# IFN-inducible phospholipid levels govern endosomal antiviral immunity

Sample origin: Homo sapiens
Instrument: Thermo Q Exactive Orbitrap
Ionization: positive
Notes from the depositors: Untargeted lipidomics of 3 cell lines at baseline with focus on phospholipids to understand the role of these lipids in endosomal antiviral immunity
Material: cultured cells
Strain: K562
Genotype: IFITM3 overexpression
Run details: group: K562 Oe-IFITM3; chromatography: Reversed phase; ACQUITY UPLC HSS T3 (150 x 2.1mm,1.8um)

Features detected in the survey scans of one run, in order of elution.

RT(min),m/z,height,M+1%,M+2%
5.56,168.1020,7.6e3,-,-
5.59,523.3036,2.2e4,-,-
5.59,127.1280,1.1e4,-,-
5.59,530.4057,8.8e3,-,-
5.59,169.1775,7.7e3,-,-
5.59,507.3296,7.3e4,30,-
5.59,604.4059,1.7e4,-,-
5.59,410.3478,1.3e4,-,-
5.59,692.4947,1.0e4,-,-
5.59,156.0421,9.4e3,-,-
5.59,151.1232,7.4e3,-,-
5.59,238.2278,7.0e3,-,-
5.59,183.1018,6.4e3,-,-
5.59,141.9892,6.2e3,-,-
5.59,201.9757,6.0e3,-,-
5.62,482.3243,2.4e4,-,-
5.62,403.2325,1.2e4,-,-
5.62,225.1850,8.4e3,-,-
5.62,197.2107,7.6e3,-,-
5.62,186.1854,6.8e3,-,-
5.62,255.2064,6.7e3,-,-
5.63,666.4340,6.8e4,31,-
5.63,502.2930,3.0e4,-,-
5.63,602.4748,8.5e3,-,-
5.63,180.9040,7.3e3,-,-
5.63,529.4299,6.9e3,-,-
5.63,235.1695,6.0e3,-,-
5.65,544.3401,2.7e4,-,-
5.65,648.4682,1.2e4,-,-
5.65,172.1697,7.5e3,-,-
5.65,285.2254,7.2e3,-,-
5.65,167.1181,6.9e3,-,-
5.65,205.1106,5.9e3,-,-
5.66,470.3507,1.4e4,-,-
5.66,448.3379,1.0e4,-,-
5.66,572.4531,9.6e3,-,-
5.66,382.3427,9.2e3,-,-
5.66,308.2949,8.7e3,-,-
5.66,154.0975,6.5e3,-,-
5.68,520.3403,7.2e4,28,-
5.68,528.4265,1.8e4,-,-
5.69,486.3786,1.8e4,-,-
5.69,878.6405,1.3e4,-,-
5.69,363.9551,9.6e3,-,-
5.69,370.3317,8.9e3,-,-
5.69,398.2986,8.8e3,-,-
5.69,435.2508,8.4e3,-,-
5.69,372.3474,8.4e3,-,-
5.69,421.3354,7.1e3,-,-
5.69,185.1730,6.0e3,-,-
5.71,463.3030,6.4e4,28,-
5.71,204.9542,6.7e3,-,-
5.71,239.9415,5.8e3,-,-
5.72,479.2773,1.7e4,-,-
5.72,441.3203,1.7e4,-,-
5.72,369.1252,8.6e3,-,-
5.74,197.1978,3.5e4,-,-
5.74,288.2898,2.2e4,-,-
5.74,724.4389,6.9e3,-,-
5.74,210.1970,6.1e3,-,-
5.75,426.3244,1.4e4,-,-
5.75,420.2802,1.1e4,-,-
5.75,560.4156,1.0e4,-,-
5.75,314.2692,8.8e3,-,-
5.75,457.3542,7.6e3,-,-
5.75,228.1595,6.2e3,-,-
5.77,484.3998,1.6e4,-,-
5.77,604.4419,1.0e4,-,-
5.77,183.1790,6.4e3,-,-
5.77,155.2081,6.4e3,-,-
5.78,502.2930,5.6e4,-,-
5.78,834.6148,2.3e4,45,-
5.78,152.1071,1.1e4,-,-
5.78,632.4359,8.0e3,-,-
5.78,295.2267,7.5e3,-,-
5.78,167.1068,6.8e3,-,-
5.78,213.1853,6.2e3,-,-
5.80,419.2767,3.9e4,-,-
5.80,456.3517,3.8e4,-,-
5.80,197.1917,1.6e4,-,-
5.80,197.2106,1.3e4,-,-
5.80,125.0711,7.3e3,-,-
5.80,263.2371,7.2e3,-,-
5.80,182.1906,6.6e3,-,-
5.80,213.1486,6.1e3,-,-
5.81,790.5886,3.5e4,49,-
5.81,397.2950,3.1e4,-,-
5.81,183.1018,7.7e3,-,-
5.81,618.4211,7.0e3,-,-
5.83,478.2931,1.8e4,-,-
5.83,169.1775,7.5e3,-,-
5.84,570.3560,2.0e4,-,-
5.84,127.1280,1.1e4,-,-
5.84,154.0976,8.4e3,-,-
5.84,442.3523,7.1e3,-,-
5.84,196.1811,7.0e3,-,-
5.84,156.0421,6.6e3,-,-
5.84,238.2278,6.6e3,-,-
5.86,156.1020,8.2e3,-,-
5.86,225.1963,6.4e3,-,-
5.87,466.3293,3.2e4,-,-
5.87,352.2634,1.3e4,-,-
5.87,199.1694,9.8e3,-,-
5.87,237.1374,9.1e3,-,-
5.87,382.3165,7.0e3,-,-
5.87,171.1766,6.2e3,-,-
5.89,141.1024,1.1e4,-,-
5.89,502.3432,6.1e3,-,-
5.90,746.5622,6.9e4,41,11
5.90,132.1332,2.5e4,-,-
5.90,141.1333,1.6e4,-,-
5.90,197.2107,1.5e4,-,-
5.90,326.2690,1.1e4,-,-
5.90,235.2505,1.0e4,-,-
5.90,250.2511,8.8e3,-,-
5.90,283.2265,8.1e3,-,-
5.90,516.3895,7.2e3,-,-
5.90,204.0524,6.9e3,-,-
5.90,270.9568,6.8e3,-,-
5.90,567.3291,6.4e3,-,-
5.90,159.9701,6.4e3,-,-
5.90,225.1850,6.2e3,-,-
5.92,411.3217,5.1e4,-,-
5.92,370.2952,5.1e4,21,-
5.92,375.2505,1.0e4,-,-
5.92,132.1464,8.4e3,-,-
5.92,166.1228,7.6e3,-,-
5.93,227.1279,8.7e3,-,-
5.93,153.0911,7.2e3,-,-
5.93,218.1905,6.9e3,-,-
5.93,136.0872,6.9e3,-,-
5.95,702.5361,9.7e4,40,9
5.95,302.3054,3.4e4,-,-
5.95,344.9846,8.7e3,-,-
5.95,169.1773,7.2e3,-,-
5.96,426.3692,1.6e4,-,-
5.96,533.3474,1.2e4,-,-
5.96,343.2955,9.7e3,-,-
5.96,259.0968,9.1e3,-,-
5.96,382.3428,8.6e3,-,-
5.96,407.3367,7.1e3,-,-
5.96,175.0012,6.9e3,-,-
5.96,211.1693,6.7e3,-,-
5.98,475.2974,4.7e4,35,-
5.98,492.3239,3.3e4,-,-
5.98,591.4033,1.4e4,-,-
5.98,179.1756,5.7e3,-,-
5.99,632.4365,1.2e4,-,-
5.99,263.1704,1.1e4,-,-
5.99,548.9138,9.6e3,-,-
5.99,244.1909,9.3e3,-,-
5.99,247.0039,8.6e3,-,-
5.99,152.1435,8.5e3,-,-
5.99,216.0909,8.3e3,-,-
5.99,154.0975,7.9e3,-,-
5.99,230.1399,7.1e3,-,-
5.99,155.1005,7.0e3,-,-
5.99,130.0865,6.8e3,-,-
6.01,328.3210,2.2e4,-,-
6.01,362.9571,9.2e3,-,-
6.02,473.3451,2.9e4,-,-
6.02,177.1388,6.8e3,-,-
6.05,526.3143,2.0e4,-,-
6.05,509.4163,1.5e4,-,-
6.05,489.3187,1.4e4,-,-
6.05,225.1485,7.1e3,-,-
6.05,162.0088,6.3e3,-,-
6.05,151.1231,6.2e3,-,-
6.05,466.3294,1.3e4,-,-
6.05,515.0079,1.0e4,-,-
6.05,595.3807,7.4e3,-,-
6.08,399.3584,2.7e4,-,-
6.08,197.1919,2.2e4,-,-
6.08,174.1279,1.2e4,-,-
6.08,204.9541,7.6e3,-,-
6.08,524.3350,1.7e4,-,-
6.08,181.0331,9.5e3,-,-
6.08,183.1493,7.8e3,-,-
6.08,189.1387,6.8e3,-,-
6.11,227.2117,5.7e3,-,-
6.11,594.3767,1.4e4,-,-
6.11,185.2013,7.6e3,-,-
6.11,302.9742,7.1e3,-,-
6.11,305.3033,6.8e3,-,-
6.14,518.3219,5.3e4,30,-
6.14,197.1925,1.8e4,-,-
6.14,197.1935,1.7e4,-,-
6.14,314.2691,7.0e3,-,-
6.14,429.3188,4.8e4,-,-
6.14,465.3901,4.6e4,25,-
6.14,407.3367,2.5e4,-,-
6.14,892.6559,1.3e4,-,-
6.14,141.1340,1.2e4,-,-
6.14,628.9583,9.2e3,-,-
6.14,283.2267,7.1e3,-,-
6.14,155.2081,7.1e3,-,-
6.17,522.3556,5.2e4,31,-
6.17,199.2079,2.1e4,-,-
6.17,198.1986,1.4e4,-,-
6.17,127.1280,1.3e4,-,-
